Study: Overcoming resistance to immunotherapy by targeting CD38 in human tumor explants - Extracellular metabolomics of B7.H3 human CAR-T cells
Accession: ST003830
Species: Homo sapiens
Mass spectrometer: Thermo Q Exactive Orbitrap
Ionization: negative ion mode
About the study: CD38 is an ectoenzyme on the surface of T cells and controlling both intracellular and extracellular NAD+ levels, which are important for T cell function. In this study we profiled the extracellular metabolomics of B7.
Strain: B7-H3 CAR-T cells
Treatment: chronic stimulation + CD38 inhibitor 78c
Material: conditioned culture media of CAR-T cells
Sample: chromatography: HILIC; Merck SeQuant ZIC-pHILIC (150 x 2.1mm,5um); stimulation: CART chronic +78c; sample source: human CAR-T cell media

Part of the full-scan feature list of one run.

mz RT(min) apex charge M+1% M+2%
455.047 8.63 5.4e5 - - -
138.875 8.63 5.1e5 - - -
295.007 8.63 4.5e5 - - -
246.062 8.63 3.9e5 - - -
262.056 8.65 1.5e6 - - -
185.009 8.65 1.1e6 - - -
539.122 8.65 9.1e5 - - -
447.031 8.65 8.4e5 - - -
263.040 8.65 8.2e5 - - -
216.051 8.65 7.3e5 - - -
449.029 8.65 7.2e5 - - -
230.066 8.65 6.0e5 - - -
175.024 8.65 5.8e5 - - -
506.058 8.65 5.7e5 - - -
538.126 8.65 5.0e5 - - -
185.056 8.65 4.4e5 - - -
170.045 8.65 3.9e5 - - -
257.030 8.65 3.8e5 - - -
247.010 8.65 3.6e5 - - -
245.077 8.67 2.5e6 - - -
318.010 8.67 1.9e6 - - -
403.082 8.67 1.9e6 1 23 -
275.053 8.67 1.6e6 - - -
361.007 8.67 1.4e6 - - -
279.072 8.67 1.2e6 - - -
471.078 8.67 1.1e6 - - -
507.055 8.67 8.8e5 - - -
317.062 8.67 8.0e5 - - -
362.956 8.67 4.0e5 - - -
296.077 8.67 3.4e5 - - -
230.061 8.67 2.7e5 - - -
92.928 8.69 2.8e6 - - -
208.934 8.69 1.7e6 - - -
128.029 8.69 1.4e6 - - -
282.033 8.69 1.2e6 - - -
228.064 8.69 1.1e6 - - -
286.911 8.69 9.7e5 - - -
156.030 8.69 7.9e5 - - -
200.020 8.69 7.2e5 - - -
470.082 8.69 6.7e5 - - -
309.046 8.69 6.7e5 - - -
110.899 8.69 3.6e5 - - -
226.012 8.69 3.5e5 - - -
216.944 8.69 3.4e5 - - -
359.119 8.69 3.1e5 - - -
269.087 8.71 1.4e6 - - -
154.998 8.71 1.1e6 - - -
320.062 8.71 9.8e5 - - -
217.083 8.71 9.0e5 - - -
232.924 8.71 6.8e5 - - -
277.050 8.71 4.5e5 - - -
291.091 8.71 4.0e5 - - -
94.925 8.73 2.2e6 - - -
189.051 8.73 2.1e6 - - -
326.064 8.73 2.1e6 - - -
261.072 8.73 1.6e6 - - -
138.019 8.73 6.7e5 - - -
292.103 8.73 6.4e5 - - -
132.886 8.73 6.2e5 - - -
130.957 8.73 5.9e5 - - -
203.104 8.73 5.7e5 - - -
291.083 8.73 4.2e5 - - -
95.014 8.73 3.6e5 - - -
172.025 8.73 2.9e5 - - -
130.889 8.75 1.4e6 - - -
128.892 8.75 1.2e6 - - -
234.062 8.75 9.1e5 - - -
215.012 8.75 6.3e5 - - -
128.074 8.75 5.4e5 - - -
202.072 8.75 5.0e5 - - -
157.014 8.75 4.1e5 - - -
127.998 8.75 3.4e5 - - -
97.973 8.75 2.9e5 - - -
128.039 8.76 1.5e6 - - -
129.032 8.76 1.1e6 - - -
332.067 8.76 1.1e6 - - -
191.039 8.76 9.7e5 - - -
291.035 8.76 7.9e5 - - -
199.049 8.76 7.3e5 - - -
182.046 8.76 5.7e5 - - -
100.040 8.76 4.3e5 - - -
349.058 8.76 4.2e5 - - -
182.987 8.78 2.6e6 - - -
166.009 8.78 2.1e6 - - -
112.999 8.78 2.0e6 - - -
222.991 8.78 1.4e6 - - -
285.025 8.78 1.4e6 - - -
125.001 8.78 1.1e6 - - -
214.012 8.78 4.6e5 - - -
142.998 8.80 2.7e6 - - -
196.985 8.80 2.1e6 - - -
129.055 8.80 2.1e6 - - -
142.051 8.80 1.4e6 - - -
233.043 8.80 1.2e6 - - -
198.983 8.80 8.4e5 - - -
210.932 8.80 7.1e5 - - -
215.066 8.82 1.4e6 - - -
116.035 8.82 1.3e6 - - -
160.025 8.82 1.2e6 - - -
273.072 8.82 6.9e5 - - -
74.940 8.82 5.4e5 - - -
192.066 8.84 2.2e6 - - -
215.049 8.84 1.9e6 - - -
70.946 8.84 1.2e6 - - -
215.009 8.84 1.2e6 - - -
280.049 8.84 1.1e6 - - -
237.124 8.84 9.9e5 - - -
363.037 8.84 9.8e5 - - -
247.045 8.84 8.9e5 - - -
72.993 8.84 3.3e5 - - -
128.040 8.86 2.1e6 - - -
187.024 8.86 1.5e6 - - -
212.021 8.86 1.5e6 - - -
215.053 8.86 1.4e6 - - -
291.072 8.86 1.3e6 - - -
176.043 8.86 1.2e6 - - -
110.072 8.86 1.1e6 - - -
218.103 8.86 9.4e5 - - -
74.025 8.86 9.3e5 - - -
534.218 8.86 8.1e5 3 102 -
249.025 8.86 8.0e5 - - -
153.030 8.86 7.0e5 - - -
102.019 8.86 6.9e5 - - -
217.115 8.86 6.4e5 - - -
112.988 8.86 5.4e5 - - -
132.030 8.86 4.4e5 - - -
91.739 8.86 4.4e5 - - -
158.082 8.88 2.5e6 - - -
178.051 8.88 1.6e6 - - -
174.045 8.88 1.5e6 - - -
128.041 8.88 1.1e6 - - -
112.015 8.88 1.0e6 - - -
158.046 8.88 9.8e5 - - -
144.066 8.88 9.3e5 - - -
166.038 8.88 9.3e5 - - -
246.061 8.88 6.5e5 - - -
371.083 8.88 6.5e5 - - -
366.120 8.88 5.7e5 - - -
173.045 8.88 5.5e5 - - -
175.044 8.88 5.4e5 - - -
108.902 8.88 5.1e5 - - -
126.998 8.88 4.8e5 - - -
126.031 8.88 4.4e5 - - -
369.110 8.90 2.2e6 - - -
72.943 8.90 2.0e6 - - -
231.051 8.90 1.9e6 - - -
123.061 8.90 1.8e6 - - -
275.041 8.90 1.7e6 - - -
151.026 8.90 1.7e6 - - -
305.051 8.90 1.6e6 - - -
155.059 8.90 1.4e6 - - -
237.061 8.90 1.3e6 - - -
391.032 8.90 1.3e6 - - -
291.083 8.90 1.1e6 - - -
241.029 8.90 9.2e5 - - -
84.951 8.90 8.6e5 - - -
190.039 8.90 8.5e5 - - -
139.051 8.90 7.3e5 - - -
96.922 8.90 6.0e5 - - -
275.088 8.90 5.2e5 - - -
123.009 8.90 5.0e5 - - -
199.019 8.92 2.8e6 - - -
214.049 8.92 2.1e6 - - -
801.835 8.92 1.4e6 2 103 -
555.155 8.92 1.3e6 - - -
201.052 8.92 1.0e6 - - -
146.046 8.92 8.4e5 - - -
88.988 8.92 7.9e5 - - -
216.945 8.92 7.3e5 - - -
857.352 8.92 6.9e5 - - -
245.029 8.92 5.2e5 - - -
323.062 8.94 2.9e6 - - -
228.993 8.94 2.4e6 - - -
183.006 8.94 2.4e6 - - -
176.056 8.94 2.3e6 - - -
439.148 8.94 2.0e6 - - -
194.049 8.94 1.6e6 - - -
263.096 8.94 1.4e6 - - -
168.024 8.94 1.3e6 - - -
316.026 8.94 9.5e5 - - -
213.017 8.94 9.1e5 - - -
351.122 8.94 7.2e5 - - -
144.030 8.94 6.2e5 - - -
248.077 8.94 5.7e5 - - -
134.894 8.94 4.4e5 - - -
160.842 8.96 1.3e6 - - -
162.839 8.96 1.2e6 - - -
155.011 8.96 1.2e6 - - -
165.029 8.96 1.2e6 - - -
215.069 8.96 9.1e5 - - -
208.985 8.96 6.5e5 - - -
198.025 8.96 5.5e5 - - -
82.954 8.97 2.6e6 - - -
162.077 8.97 9.1e5 - - -
248.069 8.97 7.8e5 - - -
155.035 8.97 6.6e5 - - -
137.036 8.97 5.9e5 - - -
383.100 8.99 2.0e6 - - -
391.088 8.99 1.5e6 - - -
364.057 8.99 9.4e5 - - -
